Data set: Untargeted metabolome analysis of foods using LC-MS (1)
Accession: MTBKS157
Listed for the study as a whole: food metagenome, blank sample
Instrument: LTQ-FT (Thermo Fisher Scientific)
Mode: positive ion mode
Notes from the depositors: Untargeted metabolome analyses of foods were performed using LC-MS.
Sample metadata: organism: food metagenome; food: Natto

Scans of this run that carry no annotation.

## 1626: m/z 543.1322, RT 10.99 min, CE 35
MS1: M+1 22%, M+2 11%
[246.1679 [4], 288.9994 [4], 351.4011 [22], 363.3279 [13], 389.0729 [9], 428.4456 [11], 459.7516 [100], 460.5317 [21], 483.0399 [34], 484.1456 [12], 500.3701 [14], 513.3771 [6], 514.5422 [15], 526.6373 [22], 527.3890 [34]]

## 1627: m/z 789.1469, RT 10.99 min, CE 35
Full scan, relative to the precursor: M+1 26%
[447.2733 [27], 448.1657 [17], 520.0908 [25], 594.2924 [12], 608.7427 [26], 614.2623 [25], 634.0381 [45], 651.9895 [33], 669.1581 [22], 674.3962 [28], 676.7160 [21], 702.9807 [29], 710.5757 [33], 721.7256 [16], 727.3965 [22], 745.2916 [100], 753.4027 [27], 754.3680 [30], 763.0609 [13], 770.3046 [29], 771.3186 [34], 772.3398 [63]]

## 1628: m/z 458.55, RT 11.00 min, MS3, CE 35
[255.1627 [6], 272.3317 [7], 290.8079 [100], 374.6050 [63], 375.3118 [9]]

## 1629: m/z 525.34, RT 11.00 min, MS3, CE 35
[287.8889 [51], 343.9715 [49], 355.1568 [72], 415.4717 [100]]

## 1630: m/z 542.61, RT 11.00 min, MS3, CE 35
[374.9902 [22], 454.1718 [14], 458.8403 [100], 499.0887 [5], 525.2628 [29]]

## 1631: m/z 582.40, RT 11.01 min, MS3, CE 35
[283.5641 [14], 292.3872 [14], 368.4027 [8], 392.5629 [21], 410.1929 [41], 425.2546 [8], 436.4928 [7], 447.2329 [17], 467.4569 [10], 508.2490 [6], 511.6113 [12], 522.5710 [59], 523.1822 [30], 540.3414 [100], 541.2607 [27], 548.6525 [8], 565.4859 [87], 566.8686 [10]]

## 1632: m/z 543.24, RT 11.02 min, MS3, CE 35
[247.0632 [100], 382.4387 [38], 537.7879 [44]]

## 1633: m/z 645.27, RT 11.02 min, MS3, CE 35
[427.1924 [100], 583.3134 [61], 585.4750 [51], 600.6649 [84]]

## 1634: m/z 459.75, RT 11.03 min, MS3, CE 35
[160.6064 [100]]

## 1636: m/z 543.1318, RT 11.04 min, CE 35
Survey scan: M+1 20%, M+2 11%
[199.7982 [9], 355.3948 [29], 397.1932 [11], 444.0858 [19], 458.7359 [100], 483.3713 [41], 525.4138 [25]]

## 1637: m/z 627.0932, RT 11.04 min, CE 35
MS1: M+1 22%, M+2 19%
[419.1271 [9], 542.5655 [14], 543.2062 [31], 581.0298 [100], 582.3781 [52], 583.4606 [13], 608.4615 [7], 609.4359 [7]]

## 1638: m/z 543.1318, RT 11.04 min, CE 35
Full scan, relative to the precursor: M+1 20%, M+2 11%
[351.2004 [29], 363.0549 [31], 379.1492 [48], 381.1415 [100], 397.3633 [23], 439.3887 [18], 483.1456 [44], 484.0588 [33], 525.7825 [21], 526.5244 [25]]

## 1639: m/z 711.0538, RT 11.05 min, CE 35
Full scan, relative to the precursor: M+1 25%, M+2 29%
[411.7187 [30], 413.4986 [28], 458.6794 [24], 466.2936 [12], 487.1631 [18], 518.2678 [35], 542.5854 [39], 543.4313 [21], 571.3928 [13], 574.6873 [12], 621.2929 [15], 626.4337 [15], 627.0570 [100], 633.9563 [30], 642.5287 [49], 658.5485 [13], 664.5516 [24], 665.1516 [15], 681.2011 [18], 692.2525 [35], 693.4472 [15], 702.3265 [48]]

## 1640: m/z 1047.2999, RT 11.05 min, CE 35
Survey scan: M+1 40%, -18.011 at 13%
[543.3335 [90], 663.3342 [27], 720.3890 [31], 835.8955 [67], 903.9148 [41], 987.3940 [100], 1029.1115 [36]]

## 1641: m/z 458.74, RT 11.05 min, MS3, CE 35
[256.7589 [55], 290.4498 [100], 374.2919 [42], 438.9543 [51]]

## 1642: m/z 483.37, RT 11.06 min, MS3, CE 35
[230.4348 [39], 240.1072 [69], 253.8571 [100], 314.8196 [27]]

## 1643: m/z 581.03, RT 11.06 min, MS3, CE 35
[256.8445 [10], 299.0612 [32], 329.3173 [5], 358.6392 [14], 401.3853 [7], 418.9628 [100], 460.9739 [5], 520.9576 [12], 538.5392 [10]]

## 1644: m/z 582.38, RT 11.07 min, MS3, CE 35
[368.1355 [32], 392.2156 [5], 410.3316 [17], 462.6624 [5], 510.3189 [6], 522.3779 [24], 538.2003 [8], 539.4783 [7], 540.4751 [63], 541.3996 [18], 552.3691 [25], 564.4603 [11], 565.5073 [100], 566.3889 [42]]

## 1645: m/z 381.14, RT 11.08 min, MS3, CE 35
[119.1276 [100]]

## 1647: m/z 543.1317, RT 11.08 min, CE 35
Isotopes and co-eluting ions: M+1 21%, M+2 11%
[381.4032 [85], 459.8804 [100]]

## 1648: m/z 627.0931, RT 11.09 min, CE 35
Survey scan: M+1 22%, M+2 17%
[419.0212 [9], 490.9116 [4], 543.2354 [18], 581.0527 [100], 582.3992 [32], 583.4933 [12], 608.2813 [7], 609.4159 [7]]

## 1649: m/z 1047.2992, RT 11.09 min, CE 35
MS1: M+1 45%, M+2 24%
[543.1409 [100], 614.5159 [8], 630.2726 [29], 663.2934 [26], 691.6802 [20], 744.2241 [27], 857.5472 [22], 871.1063 [58], 895.2047 [42], 899.3376 [24], 1029.3107 [47]]

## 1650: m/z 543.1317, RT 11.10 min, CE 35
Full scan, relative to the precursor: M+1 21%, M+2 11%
[327.1176 [42], 351.9117 [21], 383.2779 [7], 399.2469 [9], 416.4747 [8], 447.1799 [26], 460.3065 [41], 460.9252 [100], 461.5256 [20], 483.3503 [21], 485.4583 [60], 499.4209 [18], 527.4995 [71], 528.3068 [13]]

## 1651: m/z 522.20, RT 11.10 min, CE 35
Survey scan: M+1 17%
[193.0663 [21], 322.0987 [21], 345.1931 [36], 369.2343 [18], 376.2981 [54], 377.4412 [100], 394.2702 [18], 402.3051 [21], 415.2825 [22], 438.1331 [22], 448.2785 [22], 468.4041 [20], 475.2951 [47], 477.7706 [50], 478.5220 [43], 485.4897 [25], 491.0093 [47], 492.1700 [42], 493.3881 [26], 504.2297 [74], 505.1573 [35], 513.5889 [38]]

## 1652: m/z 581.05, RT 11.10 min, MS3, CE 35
[299.1849 [7], 328.7435 [4], 358.8452 [8], 419.0872 [100]]

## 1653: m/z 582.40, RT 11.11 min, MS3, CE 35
[271.3245 [19], 348.7302 [8], 356.1088 [11], 368.0894 [58], 392.3994 [6], 409.5295 [34], 410.4505 [24], 411.1231 [30], 425.1377 [12], 426.4791 [15], 450.4756 [21], 522.3389 [34], 525.4634 [9], 535.7288 [30], 540.1354 [100], 541.6220 [16], 546.4456 [17], 552.3545 [57], 564.5463 [26], 565.5516 [89], 566.4199 [65], 576.1652 [21]]

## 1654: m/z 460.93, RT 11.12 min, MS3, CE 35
[167.0086 [47], 290.6686 [100], 341.2885 [30], 442.8532 [75]]

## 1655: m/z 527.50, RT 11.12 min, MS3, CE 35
[465.6567 [62], 509.3574 [100]]

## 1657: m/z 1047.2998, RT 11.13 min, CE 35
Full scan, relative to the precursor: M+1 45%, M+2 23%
[491.0580 [22], 543.1456 [100], 579.0428 [21], 662.7567 [26], 871.2920 [98], 890.4166 [70], 891.6849 [24], 907.5997 [84], 925.4329 [58], 933.2771 [9], 985.5260 [35], 987.3138 [10], 1003.3417 [27], 1029.5250 [11]]

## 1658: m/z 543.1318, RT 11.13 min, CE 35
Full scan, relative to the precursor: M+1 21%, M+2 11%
[232.2242 [12], 243.7253 [23], 292.1417 [6], 344.4187 [23], 440.6781 [16], 446.9528 [43], 461.0143 [100], 481.2909 [16], 484.9165 [11], 486.5869 [7], 501.4251 [11], 514.3636 [13], 515.3007 [20]]

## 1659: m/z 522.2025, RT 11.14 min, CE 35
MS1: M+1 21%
[324.9457 [28], 342.9678 [10], 486.2236 [13], 486.8735 [100], 504.7997 [94]]

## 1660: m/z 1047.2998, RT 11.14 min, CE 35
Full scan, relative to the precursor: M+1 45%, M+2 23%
[461.8793 [29], 478.6505 [50], 571.2806 [16], 604.3987 [41], 730.4813 [100], 802.7402 [63], 825.3920 [53], 900.9924 [50], 1000.2192 [50], 1018.3152 [92], 1030.5074 [92]]

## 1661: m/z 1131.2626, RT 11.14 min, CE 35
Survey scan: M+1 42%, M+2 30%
[477.9835 [50], 570.3065 [87], 615.4756 [16], 656.3945 [70], 1040.8630 [23], 1071.3878 [20], 1112.7224 [92], 1113.4275 [20], 1114.0881 [100]]

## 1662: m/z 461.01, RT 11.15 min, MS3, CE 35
[443.1206 [100], 445.9175 [26]]

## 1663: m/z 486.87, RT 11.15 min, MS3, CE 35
[325.2408 [31], 372.0491 [100], 397.2032 [91], 422.2421 [64]]

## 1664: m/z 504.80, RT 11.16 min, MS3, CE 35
[377.2361 [36], 403.8025 [26], 405.0391 [37], 406.2299 [26], 474.2282 [100], 476.6015 [55]]

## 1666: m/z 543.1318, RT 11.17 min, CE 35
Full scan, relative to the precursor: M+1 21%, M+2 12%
[284.1281 [8], 382.9175 [10], 388.9392 [9], 416.7830 [7], 447.5106 [9], 460.9166 [100], 484.3146 [5], 485.2195 [23], 493.9225 [9], 510.3554 [19], 527.1725 [11]]

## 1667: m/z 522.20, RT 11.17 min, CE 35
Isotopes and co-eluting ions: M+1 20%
[163.0885 [7], 223.0752 [10], 324.2582 [13], 324.9902 [11], 343.1091 [9], 376.2361 [5], 377.2299 [7], 387.1375 [6], 438.2061 [4], 485.5522 [5], 486.7892 [100], 487.4319 [5], 491.2543 [7], 503.3694 [17], 504.8220 [69], 514.1597 [6]]

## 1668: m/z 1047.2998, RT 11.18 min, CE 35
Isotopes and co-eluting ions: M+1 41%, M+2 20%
[415.7281 [100], 1001.5486 [38], 1028.0012 [29]]

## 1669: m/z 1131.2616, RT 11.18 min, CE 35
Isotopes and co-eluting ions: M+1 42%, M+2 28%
[575.3051 [30], 620.6154 [13], 704.3430 [42], 807.2097 [10], 1112.2510 [100]]

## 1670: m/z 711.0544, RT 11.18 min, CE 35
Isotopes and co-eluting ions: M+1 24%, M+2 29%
[419.0303 [15], 458.2167 [39], 486.7603 [10], 540.5735 [10], 543.1683 [16], 544.9219 [64], 548.4500 [18], 564.6675 [10], 574.5258 [19], 575.8749 [15], 580.5607 [15], 604.6098 [34], 612.1926 [22], 613.5648 [15], 642.0042 [10], 664.6776 [100], 666.2866 [20], 674.2744 [11], 676.4780 [10], 692.5297 [58], 693.7006 [32], 702.2341 [15]]

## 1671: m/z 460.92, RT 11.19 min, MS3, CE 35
[281.1417 [49], 290.8280 [100], 443.0788 [37]]

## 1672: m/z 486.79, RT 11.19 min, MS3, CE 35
[213.2488 [100], 246.8665 [31], 288.2257 [74], 346.5047 [31], 381.1510 [22]]

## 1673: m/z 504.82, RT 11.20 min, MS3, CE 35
[367.3652 [100], 399.1107 [22], 407.4920 [11], 469.1993 [30], 472.2524 [8], 484.4857 [30], 485.9840 [35], 486.8029 [38]]

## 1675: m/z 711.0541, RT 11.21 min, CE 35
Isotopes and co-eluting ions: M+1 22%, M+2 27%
[223.8994 [36], 288.9578 [14], 326.8811 [30], 418.6729 [20], 420.3134 [19], 547.1520 [21], 548.1537 [23], 549.1177 [26], 581.6688 [76], 596.2930 [17], 642.3679 [53], 646.2858 [39], 661.7787 [18], 665.4206 [22], 666.5810 [19], 667.4803 [17], 674.3862 [21], 680.5148 [80], 692.4216 [47], 693.4349 [100], 694.4516 [24], 702.1926 [30]]

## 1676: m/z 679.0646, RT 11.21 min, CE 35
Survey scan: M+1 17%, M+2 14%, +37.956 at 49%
[543.1800 [100]]

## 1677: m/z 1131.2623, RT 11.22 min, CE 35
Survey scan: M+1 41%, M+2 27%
[592.1539 [44], 627.9996 [82], 720.3054 [24], 901.9951 [16], 913.4373 [100], 962.5919 [16], 1058.8260 [50], 1113.3561 [77]]

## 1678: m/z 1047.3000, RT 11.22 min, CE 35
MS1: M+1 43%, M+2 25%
[311.7457 [13], 358.6845 [15], 461.4227 [28], 543.3132 [20], 544.2360 [18], 562.1584 [20], 568.8332 [50], 596.0172 [97], 730.2963 [76], 770.8051 [24], 780.6820 [15], 803.1633 [87], 893.2355 [60], 930.1304 [100], 988.1538 [72]]

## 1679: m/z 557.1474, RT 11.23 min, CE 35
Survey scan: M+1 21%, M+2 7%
[214.9169 [32], 296.2450 [31], 339.2722 [8], 366.4342 [10], 395.1573 [32], 400.2631 [34], 401.4708 [11], 423.0401 [8], 428.2890 [40], 429.3968 [9], 437.0671 [8], 445.4279 [8], 473.4153 [27], 482.3411 [8], 498.3361 [12], 509.2457 [20], 512.0510 [14], 513.4946 [12], 538.4783 [76], 539.3526 [100], 540.2923 [19], 548.6170 [59]]

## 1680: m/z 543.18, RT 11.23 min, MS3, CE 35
[257.7291 [9], 483.2004 [100]]

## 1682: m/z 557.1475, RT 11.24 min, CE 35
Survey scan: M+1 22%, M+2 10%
[214.8804 [17], 321.8962 [13], 377.3093 [19], 379.0172 [16], 383.1971 [10], 392.3810 [15], 394.8030 [15], 400.1323 [14], 401.3386 [14], 409.4028 [34], 411.2784 [21], 423.2558 [10], 428.2725 [47], 429.2192 [14], 442.2272 [13], 473.5072 [19], 495.2757 [27], 514.5325 [12], 538.5188 [19], 539.3906 [100], 540.2659 [26], 548.2728 [26]]

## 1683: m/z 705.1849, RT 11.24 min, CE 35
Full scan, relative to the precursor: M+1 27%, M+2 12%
[543.2228 [100], 645.2837 [5]]

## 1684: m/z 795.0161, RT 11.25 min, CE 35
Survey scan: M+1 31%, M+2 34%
[290.8804 [36], 295.1092 [29], 301.1532 [40], 461.7504 [7], 536.2521 [49], 578.9460 [19], 581.4531 [29], 585.2471 [36], 626.6156 [17], 662.1266 [10], 680.4404 [37], 689.7942 [64], 690.6435 [24], 711.0215 [72], 722.4552 [38], 740.7303 [19], 750.1135 [29], 751.6732 [12], 776.5421 [74], 777.4319 [100], 778.4601 [40]]

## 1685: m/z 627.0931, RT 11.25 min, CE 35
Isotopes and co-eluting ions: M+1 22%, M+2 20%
[339.7445 [7], 430.1773 [16], 434.2241 [9], 471.2458 [7], 494.4235 [10], 509.6194 [12], 513.2978 [14], 521.8090 [23], 522.4683 [8], 538.6284 [8], 543.2958 [40], 544.2544 [100], 565.4939 [8], 581.2469 [19], 582.1339 [62], 583.4042 [30], 584.4496 [17], 593.5016 [16], 597.8071 [11], 609.4479 [27], 610.4448 [59], 611.3675 [17]]

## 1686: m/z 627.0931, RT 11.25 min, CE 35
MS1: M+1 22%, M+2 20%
[420.9839 [12], 460.2275 [4], 460.9984 [18], 509.5844 [5], 522.9995 [12], 542.5499 [6], 543.2310 [27], 544.5512 [63], 545.3039 [40], 582.2276 [29], 583.0294 [100], 587.5162 [6], 610.4299 [7], 611.3165 [11], 612.3777 [8]]

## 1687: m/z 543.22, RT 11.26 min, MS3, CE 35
[228.5032 [48], 381.4154 [66], 483.1522 [100]]

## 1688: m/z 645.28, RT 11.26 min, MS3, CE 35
[483.3341 [44], 585.2709 [100], 586.3941 [21], 631.7263 [20]]

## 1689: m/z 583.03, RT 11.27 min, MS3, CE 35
[414.4267 [17], 418.7891 [29], 421.1777 [43], 483.3163 [16], 498.9904 [100]]

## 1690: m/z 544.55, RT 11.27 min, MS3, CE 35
[191.8741 [12], 290.8348 [6], 458.4002 [9], 460.6906 [100], 499.1348 [5]]

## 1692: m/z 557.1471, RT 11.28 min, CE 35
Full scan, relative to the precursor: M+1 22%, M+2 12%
[214.7756 [23], 320.1434 [14], 364.3142 [8], 372.0519 [16], 384.3237 [11], 400.4419 [38], 403.2947 [12], 456.5187 [10], 470.4257 [10], 473.0828 [17], 496.5732 [15], 497.2408 [11], 498.3669 [12], 511.0923 [13], 514.6638 [13], 515.5192 [12], 522.3363 [14], 526.6116 [11], 527.9847 [9], 538.3987 [100], 539.3741 [66], 540.3317 [36]]

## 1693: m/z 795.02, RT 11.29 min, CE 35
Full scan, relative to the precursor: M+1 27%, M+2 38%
[466.9512 [13], 519.1140 [16], 542.6982 [41], 581.3249 [42], 586.8192 [44], 601.2576 [13], 626.4538 [16], 628.8826 [29], 649.5916 [15], 658.5868 [33], 688.6021 [34], 710.0838 [22], 710.8815 [51], 733.2703 [26], 748.5452 [92], 749.2245 [22], 750.0127 [16], 751.4102 [33], 764.3798 [12], 776.3699 [21], 777.4770 [100], 778.4343 [37]]

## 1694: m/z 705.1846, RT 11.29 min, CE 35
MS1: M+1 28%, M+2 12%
[543.2328 [100], 645.2916 [9]]

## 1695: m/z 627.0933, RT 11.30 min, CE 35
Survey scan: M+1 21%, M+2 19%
[336.1673 [5], 375.8675 [8], 419.0275 [17], 420.0082 [20], 435.2985 [5], 460.0828 [4], 462.2608 [11], 493.6896 [4], 499.2035 [9], 508.4167 [7], 513.0011 [8], 520.9787 [21], 522.1614 [13], 543.3425 [79], 544.3035 [100], 580.9209 [35], 581.9828 [96], 583.3981 [10], 584.2624 [12], 609.2897 [11], 610.4639 [29], 619.4088 [5]]
